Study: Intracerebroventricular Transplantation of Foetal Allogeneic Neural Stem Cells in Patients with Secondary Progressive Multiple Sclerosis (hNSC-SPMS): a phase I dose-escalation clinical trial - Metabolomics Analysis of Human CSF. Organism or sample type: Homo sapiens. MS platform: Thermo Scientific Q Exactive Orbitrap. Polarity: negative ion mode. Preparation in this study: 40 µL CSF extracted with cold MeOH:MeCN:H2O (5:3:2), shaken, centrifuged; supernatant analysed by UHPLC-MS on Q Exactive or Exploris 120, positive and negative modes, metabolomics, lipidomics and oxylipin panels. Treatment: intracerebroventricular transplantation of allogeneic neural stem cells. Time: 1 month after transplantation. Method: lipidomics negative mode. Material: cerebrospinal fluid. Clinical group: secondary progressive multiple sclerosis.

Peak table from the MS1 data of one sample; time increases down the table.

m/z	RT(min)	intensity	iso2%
259.121	1.65	1.2e4	-
212.140	1.65	1.1e4	-
283.228	1.65	1.1e4	-
301.145	1.65	1.0e4	-
271.166	1.65	8.9e3	-
202.144	1.65	8.2e3	-
391.286	1.67	1.1e4	-
198.941	1.67	9.0e3	-
191.107	1.67	1.4e4	-
225.185	1.67	1.2e4	-
284.170	1.67	1.2e4	-
395.069	1.68	5.7e4	30
173.024	1.68	3.1e4	-
358.994	1.68	1.1e4	-
375.182	1.68	9.8e3	-
135.047	1.68	6.9e4	-
159.946	1.68	5.9e4	-
301.041	1.68	5.6e4	-
179.906	1.68	4.0e4	-
472.963	1.68	1.8e4	-
458.969	1.68	1.6e4	-
302.081	1.68	1.5e4	-
471.964	1.68	1.5e4	-
359.012	1.68	1.2e4	-
256.130	1.68	1.2e4	-
197.118	1.68	1.1e4	-
183.138	1.68	1.1e4	-
468.964	1.68	1.1e4	-
240.161	1.68	1.1e4	-
156.980	1.68	1.0e4	-
239.201	1.68	9.6e3	-
195.905	1.68	9.2e3	-
218.093	1.68	8.2e3	-
317.071	1.69	7.3e4	-
333.049	1.69	3.8e4	-
367.213	1.69	3.1e4	-
349.056	1.69	2.2e4	-
281.016	1.69	1.7e4	-
158.859	1.69	1.1e4	-
320.198	1.69	1.0e4	-
473.964	1.69	9.7e3	-
159.950	1.69	9.1e3	-
317.055	1.70	5.1e4	-
332.052	1.70	4.7e4	-
313.658	1.70	3.5e4	-
241.003	1.70	1.5e4	-
214.098	1.70	1.0e4	-
219.125	1.70	1.0e4	-
142.019	1.70	9.9e3	-
185.129	1.70	9.1e3	-
297.583	1.70	3.0e4	-
219.113	1.70	2.5e4	-
235.145	1.70	2.0e4	-
267.135	1.70	1.6e4	-
178.087	1.70	1.6e4	-
231.135	1.70	1.5e4	-
281.187	1.70	1.4e4	-
310.178	1.70	1.4e4	-
211.170	1.70	1.1e4	-
283.192	1.70	1.1e4	-
167.118	1.70	9.5e3	-
264.983	1.70	9.2e3	-
143.081	1.70	7.7e3	-
279.164	1.71	1.5e4	-
199.108	1.71	1.5e4	-
263.140	1.71	1.3e4	-
524.136	1.71	1.2e4	-
145.076	1.71	9.8e3	-
253.120	1.71	8.7e3	-
233.155	1.72	1.2e5	-
526.253	1.72	2.1e4	-
139.050	1.72	1.1e4	-
247.120	1.72	1.0e4	-
237.044	1.72	1.7e4	-
353.200	1.73	1.5e4	-
270.252	1.73	1.3e4	-
317.037	1.74	1.3e4	-
218.130	1.74	1.0e4	-
236.971	1.74	9.9e3	-
127.050	1.74	9.9e3	-
525.250	1.74	5.4e4	-
247.170	1.74	1.4e4	-
237.136	1.74	1.3e4	-
195.077	1.74	1.0e4	-
235.109	1.75	1.1e4	-
222.114	1.75	9.4e3	-
395.244	1.76	3.5e4	-
329.074	1.76	1.2e4	-
289.167	1.76	1.1e4	-
169.061	1.76	1.1e4	-
276.172	1.76	8.9e3	-
583.257	1.76	1.0e5	-
245.151	1.76	1.6e4	-
216.114	1.76	1.4e4	-
596.102	1.76	1.1e4	-
142.050	1.76	1.1e4	-
240.135	1.76	1.1e4	-
277.156	1.76	9.5e3	-
229.156	1.76	8.1e3	-
225.160	1.77	1.9e4	-
229.144	1.77	1.1e4	-
159.102	1.77	1.0e4	-
264.172	1.77	1.0e4	-
286.065	1.78	8.4e4	-
238.671	1.78	3.1e4	-
168.019	1.78	2.2e4	-
154.098	1.78	2.0e4	-
169.016	1.78	1.7e4	-
132.044	1.78	1.6e4	-
281.187	1.78	1.5e4	-
187.097	1.78	1.3e4	-
202.108	1.78	1.3e4	-
239.165	1.78	1.1e4	-
312.497	1.78	9.9e3	-
219.125	1.78	9.7e3	-
214.098	1.78	9.1e3	-
209.030	1.79	1.0e5	-
287.062	1.79	5.8e4	-
381.072	1.79	4.8e4	21
239.446	1.79	4.1e4	-
177.078	1.79	2.0e4	-
238.677	1.79	1.8e4	-
195.014	1.79	1.6e4	-
299.621	1.79	1.5e4	-
152.967	1.79	1.4e4	-
255.172	1.79	1.4e4	-
315.022	1.79	1.3e4	-
400.945	1.79	1.2e4	-
431.124	1.79	1.2e4	-
144.056	1.79	1.1e4	-
240.161	1.79	1.1e4	-
254.151	1.79	1.0e4	-
179.118	1.79	9.2e3	-
303.075	1.79	1.6e4	-
317.037	1.79	1.3e4	-
367.056	1.79	1.2e4	-
287.152	1.79	1.2e4	-
377.022	1.79	8.1e3	-
202.939	1.79	8.1e3	-
171.019	1.80	1.5e4	-
254.998	1.80	1.1e4	-
160.097	1.80	1.1e4	-
307.159	1.81	2.4e4	-
719.344	1.81	9.1e3	-
222.683	1.82	1.8e4	-
252.135	1.82	1.2e4	-
407.146	1.82	1.2e4	-
451.041	1.82	1.2e4	-
214.108	1.82	9.4e3	-
377.004	1.82	9.6e4	19
304.965	1.82	1.7e4	-
530.050	1.82	1.4e4	-
283.156	1.82	1.2e4	-
175.133	1.82	1.1e4	-
173.081	1.82	9.4e3	-
155.070	1.82	9.3e3	-
183.138	1.82	7.8e3	-
162.019	1.83	1.2e4	-
227.029	1.83	1.1e4	-
271.228	1.84	4.4e4	-
293.180	1.84	3.3e4	-
226.108	1.84	9.9e3	-
186.157	1.84	9.9e3	-
273.136	1.84	9.5e3	-
149.060	1.84	8.8e3	-
199.097	1.84	8.4e3	-
265.148	1.84	8.2e4	-
746.138	1.84	1.2e4	-
198.077	1.84	1.2e4	-
445.200	1.85	1.5e4	-
523.081	1.85	1.2e4	-
204.124	1.85	7.9e3	-
333.139	1.86	2.7e4	-
253.075	1.86	1.6e4	-
215.129	1.86	1.1e4	-
243.135	1.86	1.0e4	-
272.231	1.86	9.9e3	-
139.050	1.86	9.6e3	-
326.188	1.86	7.6e4	-
327.181	1.86	1.6e4	-
299.150	1.86	1.3e4	-
256.130	1.86	1.1e4	-
282.183	1.86	9.3e3	-
146.024	1.86	8.3e3	-
168.077	1.87	1.1e4	-
158.126	1.87	8.9e3	-
187.133	1.87	8.3e3	-
429.301	1.88	1.0e5	-
250.145	1.88	1.8e4	-
208.097	1.88	1.2e4	-
359.012	1.88	1.1e4	-
193.109	1.88	1.1e4	-
212.140	1.88	8.8e3	-
341.208	1.88	1.1e4	-
240.135	1.88	9.7e3	-
320.198	1.88	8.4e3	-
302.005	1.89	2.7e4	-
349.056	1.89	2.6e4	-
222.683	1.89	1.5e4	-
242.038	1.89	1.4e4	-
